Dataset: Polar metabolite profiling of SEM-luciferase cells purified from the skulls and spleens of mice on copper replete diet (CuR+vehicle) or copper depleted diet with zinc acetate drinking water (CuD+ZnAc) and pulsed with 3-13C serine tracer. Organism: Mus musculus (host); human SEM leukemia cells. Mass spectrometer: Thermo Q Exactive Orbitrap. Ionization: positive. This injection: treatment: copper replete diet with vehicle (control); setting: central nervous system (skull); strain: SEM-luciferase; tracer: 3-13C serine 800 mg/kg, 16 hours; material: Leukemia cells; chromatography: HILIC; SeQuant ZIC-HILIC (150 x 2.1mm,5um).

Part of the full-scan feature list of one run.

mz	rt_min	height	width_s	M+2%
718.540	1.79	2.4e6	25	-
84.508	1.79	1.9e6	22	-
311.173	1.84	4.8e6	15	-
768.558	1.84	4.7e6	26	-
356.226	1.84	3.9e6	14	-
690.393	1.84	1.9e6	18	-
746.535	1.84	1.9e6	31	-
766.541	1.84	1.8e6	28	-
732.520	1.86	2.4e7	26	-
393.266	1.86	1.9e7	19	4
703.541	1.86	1.5e7	19	15
759.540	1.86	1.4e7	26	-
421.294	1.86	9.8e6	21	4
376.240	1.86	8.5e6	19	-
74.096	1.86	7.4e6	5	-
399.228	1.86	4.4e6	32	-
734.531	1.86	4.4e6	25	-
442.011	1.86	4.1e6	14	10
756.521	1.86	3.9e6	31	-
730.504	1.86	3.0e6	25	-
780.521	1.86	2.9e6	32	-
701.525	1.86	2.4e6	23	-
446.966	1.86	2.4e6	14	-
602.340	1.86	2.2e6	16	-
557.161	1.88	7.0e6	21	-
434.287	1.88	3.6e6	21	-
646.366	1.88	2.0e6	16	-
514.289	1.88	2.0e6	15	-
450.326	1.88	2.0e6	19	-
74.096	1.94	7.3e6	6	-
449.322	1.94	6.7e6	21	-
473.980	1.94	2.1e6	17	-
558.314	1.94	1.9e6	16	-
468.945	1.96	3.3e6	30	-
427.364	1.96	1.7e6	23	-
358.184	1.98	7.2e6	22	-
524.337	1.98	5.9e6	21	6
740.430	1.98	2.1e6	17	-
522.322	1.98	2.0e6	20	-
496.310	2.00	5.0e6	20	-
696.404	2.00	4.2e6	20	-
357.219	2.00	2.6e6	17	-
264.071	2.00	2.4e6	11	-
401.240	2.00	1.6e6	16	-
379.229	2.02	2.4e6	15	-
244.184	2.05	2.1e7	13	-
289.239	2.05	8.1e6	13	-
302.232	2.05	4.8e6	14	-
266.165	2.05	2.9e6	14	-
198.184	2.05	1.9e6	16	-
226.177	2.07	2.9e7	13	-
608.350	2.07	1.8e7	15	7
652.377	2.07	9.3e6	17	9
692.372	2.07	5.6e6	16	8
400.320	2.07	4.4e6	21	-
736.399	2.07	2.7e6	16	-
459.041	2.07	2.5e6	11	-
273.246	2.07	2.4e6	28	-
377.214	2.07	1.9e6	15	-
520.299	2.09	2.9e7	15	5
564.325	2.09	2.5e7	15	5
560.294	2.09	1.0e7	15	5
604.319	2.09	9.0e6	17	9
648.345	2.09	7.3e6	17	8
648.224	2.09	3.8e6	13	9
372.292	2.09	2.3e6	18	-
476.277	2.11	3.1e7	13	4
516.268	2.11	8.8e6	14	-
74.096	2.11	7.7e6	48	-
230.170	2.11	2.6e6	11	-
124.086	2.13	2.0e7	3	-
212.162	2.13	4.3e6	11	-
98.071	2.13	2.7e6	6	-
251.179	2.13	2.5e6	14	-
149.059	2.13	2.0e6	24	-
500.276	2.15	1.7e6	14	-
388.234	2.17	3.5e7	10	3
432.255	2.17	3.4e7	11	3
472.246	2.17	7.2e6	10	-
238.095	2.17	3.5e6	17	37
371.208	2.17	2.5e6	10	-
416.263	2.17	1.6e6	9	-
428.224	2.19	5.0e6	9	-
198.148	2.19	2.3e6	7	-
372.240	2.19	2.0e6	8	-
344.211	2.21	3.2e7	7	2
847.222	2.21	6.1e6	7	18
327.187	2.21	5.6e6	8	-
180.101	2.21	2.8e6	15	-
222.028	2.21	1.9e6	7	-
300.190	2.23	1.5e7	7	25
283.165	2.23	9.5e6	8	-
224.080	2.23	3.5e6	17	34
328.219	2.23	2.9e6	8	-
384.203	2.23	1.9e6	8	-
288.207	2.25	3.7e6	9	-
239.061	2.27	5.4e6	11	-
73.076	2.28	2.8e6	8	-
112.086	2.28	2.1e6	7	-
239.144	2.30	1.3e7	13	-
256.169	2.30	3.3e6	16	-
284.197	2.30	2.5e6	13	-
192.159	2.34	9.9e6	15	-
196.096	2.34	2.5e6	13	-
195.122	2.40	1.7e7	13	-
240.176	2.40	3.1e6	13	-
114.091	2.44	3.0e6	13	-
121.075	2.46	1.9e6	11	-
167.081	2.48	7.3e6	11	-
260.178	2.50	4.4e6	17	-
268.952	2.50	3.0e6	33	-
73.076	2.50	2.1e6	5	-
416.998	2.50	1.8e6	17	-
124.086	2.51	5.3e6	6	-
138.091	2.55	2.9e6	11	-
151.096	2.57	5.8e6	11	-
130.086	2.59	4.6e6	13	-
298.085	2.61	1.7e6	16	-
124.086	2.65	9.3e6	5	-
221.107	2.71	3.3e6	22	6
124.086	2.73	7.0e6	5	-
246.164	2.73	6.4e6	17	-
73.076	2.78	2.1e6	5	-
112.086	2.78	1.8e6	6	-
204.121	2.80	3.8e6	25	-
472.886	2.80	2.1e6	14	-
170.092	2.80	1.7e6	11	-
123.055	2.82	1.5e7	9	-
153.065	2.82	1.7e6	11	-
102.054	2.84	2.1e6	9	-
878.849	2.88	4.2e6	10	33
160.132	2.88	1.7e6	13	-
450.907	2.90	2.9e7	17	12
477.920	2.90	9.8e6	25	16
873.893	2.90	5.8e6	14	34
473.980	2.90	4.1e6	26	16
466.878	2.92	7.3e6	18	20
124.086	2.92	4.3e6	9	-
846.876	2.92	3.6e6	16	28
482.876	2.92	2.0e6	15	17
232.150	2.95	2.2e8	15	1
445.952	3.03	1.8e8	36	12
185.091	3.03	1.0e7	16	-
815.905	3.03	4.6e6	47	-
144.981	3.03	2.7e6	33	-
841.920	3.03	2.3e6	26	-
410.918	3.05	2.8e6	36	-
332.317	3.13	3.4e6	37	-
647.424	3.16	1.9e7	79	11
418.938	3.16	9.1e6	63	-
257.070	3.16	6.1e6	39	-
74.096	3.16	3.1e6	5	-
197.128	3.16	1.7e6	17	-
74.096	3.22	2.8e6	18	-
434.909	3.24	1.9e6	45	-
113.070	3.26	2.5e6	15	-
124.086	3.34	6.8e6	5	-
218.135	3.47	1.3e7	19	-
221.118	3.47	4.5e6	55	-
180.086	3.47	2.7e6	26	-
220.115	3.53	4.5e7	57	-
241.150	3.55	3.7e6	21	-
74.096	3.55	3.1e6	5	-
136.061	3.59	3.2e6	7	-
129.104	3.59	2.5e6	6	-
74.096	3.62	2.7e6	8	-
202.106	3.62	1.7e6	54	-
229.150	3.66	1.7e6	22	-
136.061	3.68	4.5e6	11	-
144.981	3.78	1.9e6	21	-
114.066	3.80	1.4e7	15	-
130.158	3.80	7.8e6	171	-
117.084	3.80	6.0e6	9	-
118.065	3.83	2.8e6	22	-
166.085	3.85	1.4e8	28	-
120.080	3.85	9.8e7	28	-
289.045	3.85	2.1e7	19	2
176.113	3.85	1.9e7	26	-
338.327	3.85	7.1e6	78	-
103.054	3.85	2.5e6	16	-
175.109	3.85	1.7e6	26	-
129.104	3.87	7.7e6	25	-
172.105	3.87	1.9e6	26	-
117.084	3.93	3.9e6	7	-
74.096	3.93	2.9e6	37	-
130.158	3.95	9.3e6	10	-
137.045	4.22	4.5e6	14	-
413.983	4.25	1.5e8	79	8
809.946	4.25	2.9e7	65	25
86.096	4.27	1.5e7	10	-
204.121	4.35	2.0e8	25	-
132.101	4.37	6.9e7	40	1
86.096	4.37	1.7e7	18	-
378.949	4.37	2.0e6	71	-
92.110	4.37	1.7e6	13	-
144.981	4.44	3.0e6	45	47
416.981	4.44	2.2e6	64	-
74.096	4.46	2.3e6	37	-
118.086	4.48	2.5e8	5	-
301.037	4.52	1.2e7	11	6
